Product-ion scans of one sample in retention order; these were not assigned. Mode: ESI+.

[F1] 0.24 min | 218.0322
98.9696=999 | 158.0032=355 | 139.9937=220 | 158.9872=216 | 159.0235=81 | 200.0117=51 | 54.9844=44 | 176.9960=44 | 116.9789=41 | 201.1011=31 | 56.9639=30 | 71.9487=29 | 176.0135=28 | 200.0461=24

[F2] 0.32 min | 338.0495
179.0302=999 | 177.0331=979 | 71.0341=192 | 88.0598=163 | 285.0348=115 | 232.0285=72 | 283.0332=47 | 73.0300=42 | 105.0839=35 | 230.0344=34 | 90.0558=33 | 302.0135=28 | 124.0325=25

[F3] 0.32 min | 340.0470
179.0395=999 | 177.0428=354 | 181.0370=341 | 71.0380=129 | 88.0638=116 | 287.0407=89 | 73.0351=71 | 90.0608=56 | 232.0410=51 | 285.0451=45 | 234.0410=38 | 105.0897=27 | 340.0458=22

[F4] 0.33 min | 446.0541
179.0401=999 | 177.0428=711 | 285.0461=585 | 340.0457=520 | 338.0497=458 | 287.0435=411 | 181.0367=235 | 232.0428=144 | 283.0499=130 | 234.0374=77 | 88.0639=74 | 336.0516=72 | 393.0514=70 | 230.0451=61 | 446.0490=59 | 71.0381=55 | 339.0461=53 | 391.0457=40 | 342.0428=38 | 395.0424=36 | 196.0640=36 | 194.0710=34

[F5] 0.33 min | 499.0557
179.0403=999 | 338.0505=932 | 177.0427=797 | 340.0465=699 | 285.0453=671 | 287.0431=403 | 283.0487=300 | 393.0498=228 | 181.0361=202 | 232.0428=199 | 336.0521=168 | 391.0563=110 | 446.0446=100 | 230.0447=93 | 339.0557=91 | 234.0378=87 | 444.0556=86 | 373.9793=76 | 196.0694=70 | 88.0634=52 | 194.0640=33 | 105.0895=20

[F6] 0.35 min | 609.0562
340.0470=999 | 448.0479=759 | 342.0413=632 | 395.0496=495 | 446.0500=460 | 393.0526=458 | 338.0462=440 | 179.0403=438 | 287.0416=363 | 447.0517=360 | 285.0443=326 | 501.0562=259 | 449.0482=222 | 475.5488=208 | 177.0431=200 | 503.0455=187 | 181.0358=181 | 289.0441=168 | 474.5565=153 | 341.0406=150 | 555.0522=143 | 502.0472=136

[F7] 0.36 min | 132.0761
90.0514=999 | 86.0937=495 | 86.0555=93 | 87.0532=67 | 68.0491=67 | 69.0676=45 | 86.0681=33 | 114.0635=29 | 87.0739=21 | 57.0541=20

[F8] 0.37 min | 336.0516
177.0423=999 | 220.0683=386 | 88.0631=135 | 301.1198=133 | 295.0808=132 | 162.0500=110 | 276.0639=96 | 141.0698=91 | 230.0457=87 | 124.0349=85 | 71.0404=81 | 162.0431=73 | 160.0354=73 | 188.0744=53 | 80.9476=52 | 283.0540=48 | 158.0273=48 | 213.0910=28

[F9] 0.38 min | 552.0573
411.9607=999 | 493.9780=525 | 244.9488=508 | 284.9724=476 | 506.9381=450 | 260.9344=411 | 112.8947=399 | 469.9312=389 | 484.8835=360 | 186.9968=353 | 202.9667=350 | 268.9972=315 | 245.9530=299 | 408.9522=294 | 387.9181=268 | 246.9511=214 | 490.9648=181 | 409.9583=147 | 372.0248=140 | 96.9233=125 | 433.0050=113 | 236.8914=112

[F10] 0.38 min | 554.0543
411.9709=999 | 226.1026=625 | 262.9234=601 | 494.0301=597 | 276.8996=591 | 112.8954=535 | 278.9004=430 | 471.9245=413 | 226.0263=380 | 390.0276=376 | 167.0260=362 | 269.0006=359 | 292.0652=344 | 254.8511=321 | 284.9694=321 | 260.9255=320 | 493.9522=298 | 292.8714=287 | 186.9937=275 | 192.0392=248 | 332.0034=245 | 202.9655=239

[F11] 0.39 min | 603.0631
291.1094=999 | 335.1027=637 | 278.8966=606 | 299.0092=517 | 112.8962=489 | 260.9236=399 | 460.8459=368 | 520.9711=362 | 276.9004=307 | 462.8404=298 | 280.9013=292 | 378.8527=283 | 294.8739=277 | 136.9397=274 | 422.6594=271 | 114.8960=267 | 438.9710=263 | 585.2286=255 | 218.9433=251 | 380.8235=232 | 252.8549=210 | 438.8037=207

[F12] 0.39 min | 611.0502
112.8965=999 | 294.8714=883 | 114.8936=822 | 316.9190=739 | 512.8618=723 | 234.9156=694 | 278.8994=685 | 218.9459=609 | 284.9718=602 | 136.9390=601 | 276.9040=599 | 300.9427=592 | 292.8686=541 | 452.7734=468 | 468.7503=422 | 332.8890=422 | 268.9981=415 | 272.8306=400 | 514.8172=400 | 166.9485=392 | 490.9584=390 | 446.8720=372

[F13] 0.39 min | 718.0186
658.1509=999 | 292.8755=709 | 300.9433=485 | 537.9732=297 | 443.9099=270 | 294.8735=236 | 276.9052=228 | 112.8937=221 | 390.0403=217 | 316.9183=195 | 708.6865=195 | 138.9439=194 | 114.8933=186 | 284.9758=185 | 635.7657=185 | 234.9191=182 | 516.8286=166 | 136.9427=159 | 278.9099=153 | 434.8307=153 | 389.9667=145 | 657.7729=141

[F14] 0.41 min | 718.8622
718.8575=999 | 292.8733=664 | 538.8835=505 | 276.9010=416 | 554.8563=409 | 456.8844=404 | 440.9073=230 | 300.9449=221 | 620.8845=218 | 316.9212=199 | 112.8963=161 | 136.9404=148 | 480.9274=139 | 218.9434=130 | 472.8538=114 | 636.8561=114 | 522.9114=103 | 464.9495=98 | 562.9287=79 | 374.8798=74 | 398.9186=72 | 382.9540=67

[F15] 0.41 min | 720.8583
720.8564=999 | 294.8732=454 | 540.8847=381 | 556.8513=316 | 458.8772=292 | 622.8825=236 | 278.8982=228 | 292.8729=183 | 442.9020=179 | 136.9410=140 | 300.9466=139 | 114.8922=132 | 392.9042=119 | 638.8521=110 | 218.9435=105 | 376.9279=101 | 316.9197=95 | 524.8997=93 | 480.9217=81 | 270.8263=77 | 466.9521=71 | 284.9663=69

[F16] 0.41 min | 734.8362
734.8308=999 | 292.8756=788 | 554.8585=543 | 456.8804=375 | 636.8586=317 | 472.8533=306 | 570.8279=219 | 538.8843=219 | 316.9208=215 | 276.9015=176 | 300.9458=160 | 112.8955=122 | 218.9427=122 | 480.9252=103 | 136.9394=99 | 578.9018=99 | 234.9172=73 | 652.8303=73 | 398.9206=69 | 374.8781=67 | 440.9075=62 | 496.9001=62

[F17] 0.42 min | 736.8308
736.8321=999 | 294.8727=585 | 556.8552=531 | 638.8550=285 | 458.8774=267 | 474.8505=254 | 292.8758=222 | 540.8802=181 | 316.9189=154 | 572.8287=148 | 278.8996=122 | 300.9427=109 | 136.9395=99 | 114.8928=97 | 218.9418=92 | 456.8767=77 | 392.9019=77 | 276.8991=75 | 234.9148=71 | 654.8248=70 | 554.8510=69 | 112.8951=64

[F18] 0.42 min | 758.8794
758.8775=999 | 578.9006=806 | 316.9195=641 | 480.9252=583 | 300.9447=440 | 660.9034=311 | 562.9279=300 | 496.8974=287 | 218.9421=273 | 398.9217=255 | 594.8728=207 | 136.9396=175 | 234.9153=153 | 414.8959=115 | 464.9492=114 | 382.9454=88 | 332.8938=74 | 676.8722=41 | 284.9715=41 | 562.7603=33 | 292.8740=27 | 464.7840=21

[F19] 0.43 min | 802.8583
802.8586=999 | 540.8806=241 | 294.8728=236 | 622.8842=207 | 638.8606=203 | 458.8765=176 | 704.8873=159 | 524.9073=151 | 292.8724=145 | 278.8978=137 | 316.9203=120 | 300.9457=113 | 442.9022=110 | 218.9426=95 | 556.8539=95 | 376.9294=83 | 720.8674=77 | 276.8988=64 | 524.7387=63 | 136.9394=61 | 318.9150=60 | 704.7105=58

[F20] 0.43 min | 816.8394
816.8364=999 | 292.8746=422 | 554.8568=286 | 718.8615=283 | 636.8610=268 | 538.8803=261 | 456.8788=238 | 316.9204=171 | 276.9020=155 | 472.8533=136 | 300.9435=124 | 652.8339=113 | 480.9258=108 | 440.9023=87 | 136.9394=85 | 218.9415=85 | 562.9213=83 | 620.8885=82 | 234.9160=66 | 578.9009=62 | 496.9005=59 | 332.8947=56

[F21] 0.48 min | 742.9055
742.9055=999 | 562.9279=660 | 300.9439=590 | 480.9254=464 | 316.9184=408 | 578.9016=404 | 464.9511=354 | 218.9422=242 | 136.9394=226 | 644.9330=185 | 398.9213=179 | 546.9573=140 | 382.9498=136 | 234.9153=124 | 284.9757=106 | 660.8884=82 | 496.8981=63 | 448.9766=57 | 628.8209=57 | 414.8898=47 | 683.1580=45 | 202.9709=44

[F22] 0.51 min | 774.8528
774.8516=999 | 316.9153=736 | 496.9002=616 | 578.9044=436 | 594.8804=421 | 398.9223=344 | 676.8818=342 | 714.7563=237 | 234.9159=234 | 136.9398=234 | 300.9467=219 | 480.9185=197 | 218.9421=195 | 594.8539=135 | 610.8436=132 | 496.8270=95 | 714.8250=95 | 496.8740=87 | 382.9469=76 | 715.0820=76 | 676.7836=74 | 512.8448=72

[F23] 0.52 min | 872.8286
425.1300=999 | 812.7229=151 | 398.9144=148 | 496.8987=115 | 414.8994=86 | 234.9194=65 | 316.9262=57 | 454.1670=23

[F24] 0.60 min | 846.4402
415.2079=999 | 432.2346=420 | 846.4347=162 | 119.0853=139 | 281.1378=90 | 135.0802=43 | 295.1164=24 | 397.1994=23

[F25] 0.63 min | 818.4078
415.2099=999 | 432.2365=526 | 387.1790=258 | 818.4044=232 | 404.2047=156 | 119.0852=130 | 281.1390=52 | 135.0789=24 | 267.1216=20

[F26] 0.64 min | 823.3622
437.1908=999 | 823.3611=281 | 409.1597=230 | 453.1645=64

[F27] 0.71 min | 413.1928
413.1916=999 | 133.0632=868 | 279.1218=416 | 119.0840=272 | 135.0775=167 | 396.3070=143 | 129.0530=140 | 395.1880=136 | 157.0910=115 | 227.1010=77 | 284.1685=69 | 88.1138=67 | 269.2036=67 | 378.3054=60 | 353.0186=51 | 263.1284=50 | 353.0328=42 | 283.1772=34 | 261.1096=33 | 111.0398=32 | 177.1106=27 | 151.0751=25

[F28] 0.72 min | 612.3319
198.1252=999 | 612.3289=523 | 552.1373=199 | 595.1656=76 | 552.1110=67 | 91.0529=49 | 181.0990=40 | 454.1656=32 | 539.0895=26 | 551.1295=25

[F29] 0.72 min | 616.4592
616.4588=999 | 599.4298=226 | 175.1319=62 | 233.1722=47 | 117.0914=44 | 349.2586=29 | 59.0509=27 | 291.2157=24 | 407.2978=17 | 415.2560=17 | 115.0729=9 | 453.1587=8 | 202.1776=8 | 415.2143=7 | 309.2236=7 | 327.1950=7 | 581.4180=7 | 202.2144=6 | 498.1579=6 | 133.0853=6 | 557.1578=6

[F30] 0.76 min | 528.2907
415.2102=999 | 119.0845=444 | 528.2938=400 | 493.3919=240 | 114.0661=210 | 493.3658=162 | 327.2064=160 | 135.0802=146 | 511.3963=110 | 281.1376=100 | 475.3584=97 | 468.1180=97 | 468.1480=89 | 299.2544=77 | 492.3770=66 | 439.3436=47 | 239.1531=46 | 235.1741=46 | 129.0565=42 | 345.2711=42 | 69.0357=37 | 250.1902=35

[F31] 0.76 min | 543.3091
437.1916=999 | 129.1021=390 | 87.0560=76 | 327.1967=41 | 328.2043=35 | 134.0908=23 | 526.4043=20

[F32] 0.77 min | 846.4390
415.2093=999 | 432.2363=340 | 846.4383=122 | 119.0857=115 | 281.1382=70 | 135.0806=31

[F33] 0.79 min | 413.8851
119.0847=999 | 263.1249=480 | 397.1879=295 | 396.3153=295 | 354.9355=201 | 354.0318=201 | 133.0637=137 | 117.0652=96 | 107.0876=92 | 135.0772=90 | 397.2058=71 | 134.0699=34

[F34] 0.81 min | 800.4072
415.2091=999 | 369.1804=459 | 432.2362=352 | 386.2062=239 | 800.4064=204 | 119.0849=127 | 313.1173=105 | 281.1386=65 | 135.0802=34 | 397.1974=20

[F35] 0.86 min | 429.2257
429.2261=999 | 119.0853=429 | 133.1002=269 | 313.1194=191 | 369.1831=190 | 59.0628=73 | 133.0646=33 | 368.9983=32 | 309.1689=31 | 411.3210=31 | 257.0565=26 | 228.1951=20 | 149.0920=20 | 314.1206=20 | 394.3114=20 | 131.0830=19 | 91.0547=19 | 208.9506=18 | 411.2950=18 | 295.1486=17 | 227.1741=17 | 370.1919=17

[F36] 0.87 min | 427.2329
427.2340=999 | 59.0622=388 | 410.3212=51 | 391.3230=21 | 410.2907=19 | 133.0857=17 | 363.3278=16 | 409.3234=15 | 373.3061=13 | 284.1789=11 | 89.0608=10 | 283.1764=10 | 409.1562=10 | 367.3216=10 | 337.8660=9 | 323.0250=9 | 159.0723=8

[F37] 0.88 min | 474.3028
457.2704=999 | 59.0626=797 | 119.0856=554 | 439.2473=482 | 263.1277=351 | 261.1113=256 | 161.1315=135 | 135.0799=114 | 229.1418=105 | 60.0649=99 | 129.0542=94 | 397.1998=87 | 111.0434=87 | 211.1322=76 | 329.2299=63 | 133.0639=57 | 133.1002=43 | 339.1832=42 | 88.1133=39 | 177.1252=35 | 281.1343=34 | 181.1008=32

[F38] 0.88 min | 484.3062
484.3040=999 | 88.1127=536 | 431.3506=361 | 467.3676=312 | 449.3627=284 | 413.3373=232 | 403.3531=230 | 389.3368=67 | 395.3329=42 | 371.3300=35 | 333.2810=22 | 277.2095=22 | 119.0867=17 | 215.1803=17 | 283.1786=16 | 279.2281=16 | 385.3528=16 | 349.2729=15 | 405.3387=14 | 315.2682=14 | 135.1087=14 | 163.1496=14

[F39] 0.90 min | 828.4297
414.2252=999 | 397.1988=860 | 415.2097=316 | 828.4316=259 | 119.0852=199 | 432.2362=190 | 263.1269=187 | 437.1961=66 | 438.1894=46 | 247.1319=30 | 281.1393=27 | 135.0788=26 | 217.1180=26 | 453.1808=22

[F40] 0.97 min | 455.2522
455.2515=999 | 59.0623=387 | 438.3311=21 | 402.3355=20 | 374.3076=19 | 119.0872=16 | 438.2234=15 | 453.7124=14 | 240.1544=12

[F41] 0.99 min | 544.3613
544.3600=999 | 88.1130=268 | 488.1020=42 | 527.1718=23 | 102.1256=21 | 484.1252=21 | 383.3218=18 | 184.0718=18 | 471.1176=18 | 438.2097=17 | 487.0779=16 | 355.2873=16 | 231.2465=10 | 279.2316=10 | 484.0981=9 | 484.1659=9 | 457.2888=9 | 119.0861=9 | 487.1037=8 | 230.2434=8 | 526.3113=7 | 313.1392=6

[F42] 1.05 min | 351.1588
193.0614=999 | 277.0842=591 | 319.2234=330 | 259.0780=298 | 133.0613=230 | 218.0650=168 | 333.2637=156 | 231.0720=130 | 59.0589=87 | 275.2008=71

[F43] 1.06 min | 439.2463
119.0837=999 | 261.1109=539 | 133.0664=524 | 240.1530=388 | 404.3297=378 | 422.3282=258 | 214.9583=230 | 274.9789=156 | 261.1195=152 | 258.9424=151 | 239.1518=145 | 422.3687=129 | 421.3281=129 | 379.1448=122 | 258.9572=101 | 111.0457=66 | 387.3160=62 | 256.9658=50 | 125.0940=35

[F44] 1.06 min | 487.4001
281.2510=999 | 434.3630=672 | 416.3571=411 | 299.2627=349 | 434.3724=336 | 406.3870=325 | 89.1136=304 | 285.2288=272 | 469.3751=262 | 452.3571=257 | 193.1519=224 | 59.0621=170 | 133.0721=139 | 88.1134=113 | 141.1232=96 | 452.3871=86 | 153.1293=75 | 317.2746=72 | 301.2130=70

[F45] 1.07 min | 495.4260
495.4261=999 | 435.1555=442 | 184.0721=442 | 59.0624=177 | 437.3615=127 | 437.2026=105 | 437.3827=105 | 185.0764=103 | 361.0979=96 | 477.3743=66 | 477.3419=44 | 361.1060=38 | 133.0623=35

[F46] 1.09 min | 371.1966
59.0625=999 | 371.1994=479 | 315.1280=214 | 185.1331=80 | 268.2633=60 | 353.2097=41 | 311.1704=39 | 354.2171=28 | 330.2420=27

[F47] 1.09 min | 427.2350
427.2350=999 | 59.0621=296 | 392.2870=75 | 344.9838=47 | 88.1108=30 | 119.0835=24 | 355.8819=24 | 323.0286=23 | 273.0551=21 | 89.1172=6

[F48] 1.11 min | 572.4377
572.4326=999 | 555.4116=194 | 415.2557=145 | 537.4104=81 | 133.0882=44 | 519.4047=29 | 239.1619=27 | 177.1121=27 | 89.0610=26 | 555.2792=24 | 229.2165=24 | 501.3925=19 | 185.1880=16 | 277.2188=14 | 221.1414=13 | 295.2249=13 | 383.3115=12 | 371.2281=12 | 273.2415=10 | 409.1744=10 | 179.1426=10 | 473.3831=8

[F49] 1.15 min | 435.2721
193.0115=999 | 305.1365=787 | 323.1510=284 | 315.1609=224 | 418.2287=119 | 417.3524=119 | 256.9659=109 | 211.0201=99 | 120.0866=96 | 375.1814=75 | 119.0875=69 | 137.0876=34

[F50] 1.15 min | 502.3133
502.3119=999 | 88.1127=401 | 485.3840=161 | 485.3336=104 | 467.3745=55 | 281.2408=49 | 205.1421=48 | 449.3638=46 | 187.1414=43 | 59.0642=36 | 415.2174=32 | 245.2234=31 | 119.0844=30 | 161.1258=30 | 263.1187=25 | 263.2447=25 | 133.0999=25 | 169.1193=25 | 361.2656=22 | 233.1772=18 | 493.8308=17 | 485.4042=17

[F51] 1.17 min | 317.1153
256.9622=999 | 317.1154=942 | 282.2475=310 | 274.9740=150 | 300.2677=92 | 196.9387=87 | 246.2257=76 | 264.2443=72 | 214.9503=65 | 212.1495=64 | 98.9746=53 | 236.2427=48 | 300.2123=46 | 282.2657=45 | 123.1187=39 | 179.1734=36 | 134.1017=31 | 257.9751=28 | 109.1011=28 | 71.0865=22

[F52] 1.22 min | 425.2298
291.1555=999 | 133.0645=967 | 425.2307=851 | 408.1631=357 | 365.2457=225 | 390.3080=175 | 364.9774=169 | 141.0906=140 | 408.3387=119 | 389.3008=116 | 352.0850=111 | 144.0909=106 | 135.0798=103 | 105.0704=91 | 99.0484=88 | 150.0252=72 | 173.1308=39

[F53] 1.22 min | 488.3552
488.3532=999 | 471.3233=422 | 415.2110=255 | 359.2055=253 | 119.0848=201 | 471.2664=174 | 435.3803=79 | 135.0802=77 | 133.0846=53 | 271.1487=49 | 233.1873=49 | 121.0675=46 | 209.1162=44 | 321.2423=44 | 277.2141=40 | 391.3405=38 | 147.0802=32 | 165.0904=31 | 89.0590=30 | 133.0616=27 | 417.3627=27 | 57.0713=27

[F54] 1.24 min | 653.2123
653.2148=999 | 593.3725=108 | 59.0642=92 | 532.9319=67 | 533.2429=51 | 593.2958=40 | 593.3282=28 | 514.9098=20 | 615.1421=14 | 551.2544=7

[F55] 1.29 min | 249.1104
133.0655=999 | 249.1098=160 | 105.0717=139 | 69.0368=89 | 234.1323=59 | 99.0463=48 | 231.0977=44 | 143.0829=35 | 79.0562=35 | 169.1273=25 | 151.0746=24

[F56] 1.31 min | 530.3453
389.2668=999 | 530.3450=472 | 281.2455=465 | 88.1128=375 | 317.2686=323 | 513.4188=191 | 279.2290=187 | 299.2573=158 | 495.4021=131 | 477.3918=91 | 520.3416=67 | 245.2278=59 | 269.2273=56 | 263.2406=51 | 161.1311=47 | 513.2924=46 | 119.0824=46 | 330.2709=46 | 459.3717=42 | 479.1747=42 | 245.2197=39 | 249.1144=38

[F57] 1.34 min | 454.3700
454.3712=999 | 283.1735=641 | 437.3405=537 | 133.0863=128 | 177.1093=118 | 89.0604=109 | 419.3609=61 | 401.3445=60 | 413.2603=36 | 413.2733=36 | 88.1155=17

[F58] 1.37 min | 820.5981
820.5939=999 | 542.3167=303 | 635.3800=142 | 483.2465=44 | 133.0871=31 | 177.1120=18 | 613.1672=12 | 551.2993=11 | 758.3362=11 | 591.3627=10 | 520.3229=10 | 221.1397=9 | 89.0621=9 | 265.1613=7

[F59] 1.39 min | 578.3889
520.3389=999 | 184.0731=135 | 578.3896=132 | 451.1667=86 | 561.2734=64 | 502.3276=55 | 395.1013=20

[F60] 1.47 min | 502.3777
485.3443=999 | 361.2735=672 | 484.2800=389 | 359.2061=367 | 443.2720=223 | 291.2343=156 | 313.2741=143 | 133.0850=97 | 88.1118=90 | 165.0910=84 | 330.2799=83 | 121.0652=80 | 189.1659=63 | 119.0835=63 | 247.2047=58 | 209.1176=56 | 287.2362=55 | 485.2809=52 | 89.0603=45 | 216.0646=42 | 203.1804=41 | 335.2517=38

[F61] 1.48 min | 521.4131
184.0732=999 | 503.3311=405 | 185.0761=280 | 104.1072=206 | 105.1105=58 | 124.9996=58 | 86.0974=39 | 519.6848=34 | 338.2774=33 | 444.2592=22 | 258.1096=22

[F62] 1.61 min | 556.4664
371.2269=999 | 133.0854=283 | 539.4154=235 | 521.4172=192 | 177.1109=182 | 89.0601=126 | 503.4087=64 | 221.1382=44 | 327.2001=43 | 283.1745=35 | 391.3552=24 | 265.1633=22

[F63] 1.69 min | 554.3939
496.3371=999 | 184.0722=129 | 554.3882=111 | 478.3265=61 | 104.1076=29

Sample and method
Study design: Lipidomics of retinal exudates in Coats disease, comparing subretinal fluid and cyst/blood-derived material with plasma from patients and a control. Pooled plasma, lipid standards and experiment pools serve as quality and reference samples.
This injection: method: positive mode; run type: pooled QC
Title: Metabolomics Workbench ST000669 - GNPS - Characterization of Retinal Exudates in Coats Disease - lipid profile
